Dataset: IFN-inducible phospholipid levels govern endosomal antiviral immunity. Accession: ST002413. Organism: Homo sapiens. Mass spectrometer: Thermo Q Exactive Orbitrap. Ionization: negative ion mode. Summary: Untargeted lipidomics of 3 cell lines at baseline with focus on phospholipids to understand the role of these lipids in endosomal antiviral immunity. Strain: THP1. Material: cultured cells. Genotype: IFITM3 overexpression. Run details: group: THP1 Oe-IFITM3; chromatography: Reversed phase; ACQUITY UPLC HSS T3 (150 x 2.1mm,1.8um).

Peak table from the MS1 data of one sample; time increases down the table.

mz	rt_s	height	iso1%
253.146	339	4.8e3	-
221.155	339	4.4e3	-
222.125	339	5.1e3	-
154.098	339	5.1e3	-
150.067	340	1.6e4	-
156.066	340	5.7e3	-
207.114	340	4.1e3	-
223.171	341	1.9e4	-
188.083	341	4.5e3	-
249.150	341	4.4e3	-
319.229	341	6.1e3	-
255.089	341	4.3e3	-
209.005	342	4.5e3	-
228.161	342	4.2e3	-
295.229	343	3.9e4	23
713.185	343	5.7e3	-
619.292	343	2.9e4	36
297.048	343	1.1e4	-
313.080	344	2.6e4	21
1465.971	345	4.9e3	-
241.073	346	9.2e3	-
371.950	346	5.3e3	-
595.291	346	5.2e3	-
170.082	346	4.2e3	-
443.318	347	9.0e3	-
150.067	347	1.7e4	-
520.270	347	7.4e3	-
255.223	349	5.3e3	-
265.182	349	4.4e3	-
351.223	350	2.4e4	-
555.275	350	1.8e4	36
507.275	350	5.6e3	-
787.536	350	4.3e3	-
246.982	350	4.2e3	-
441.255	351	8.1e4	27
242.185	351	5.0e3	-
833.614	351	4.7e3	-
325.313	351	4.5e3	-
211.171	352	1.6e4	-
388.157	352	7.6e3	-
255.247	352	6.2e3	-
283.139	352	4.8e3	-
205.160	352	4.6e3	-
168.066	352	4.5e3	-
296.261	352	4.2e3	-
319.229	352	4.9e3	-
256.201	352	4.4e3	-
296.232	352	4.1e3	-
485.281	353	4.3e4	23
371.950	353	4.7e3	-
1165.990	353	4.6e3	-
193.098	353	4.3e3	-
321.245	354	1.1e4	-
533.291	354	8.9e3	-
209.130	354	4.8e3	-
253.146	354	5.1e3	-
385.173	354	4.2e3	-
209.005	354	4.2e3	-
421.228	355	7.2e4	19
285.245	355	4.8e3	-
529.307	356	2.2e4	29
223.029	356	5.9e3	-
573.334	356	1.5e4	-
600.334	356	9.6e3	-
586.318	356	6.2e3	-
448.139	356	4.5e3	-
335.191	357	1.1e4	-
570.286	357	5.7e3	-
562.317	357	5.6e3	-
576.333	357	5.6e3	-
393.286	357	5.4e3	-
617.360	357	6.6e3	-
818.595	357	5.6e3	-
220.914	357	5.1e3	-
700.532	357	4.8e3	-
200.138	357	4.1e3	-
323.191	358	2.0e4	25
661.386	358	5.1e3	-
1465.971	358	4.3e3	-
416.024	359	4.6e3	-
203.930	359	4.4e3	-
225.125	359	4.9e3	-
316.980	359	4.8e3	-
452.956	359	4.2e3	-
378.158	360	1.4e4	-
193.087	360	4.5e3	-
165.103	360	4.1e3	-
338.189	361	7.8e3	-
265.218	361	5.6e3	-
167.107	361	4.7e3	-
150.067	361	2.3e4	-
211.064	361	5.3e3	-
241.120	361	5.2e3	-
752.564	361	5.0e3	-
543.320	361	4.2e3	-
507.275	362	1.6e4	-
247.171	362	6.4e3	-
276.993	362	4.7e3	-
240.969	362	4.1e3	-
271.942	363	7.5e3	-
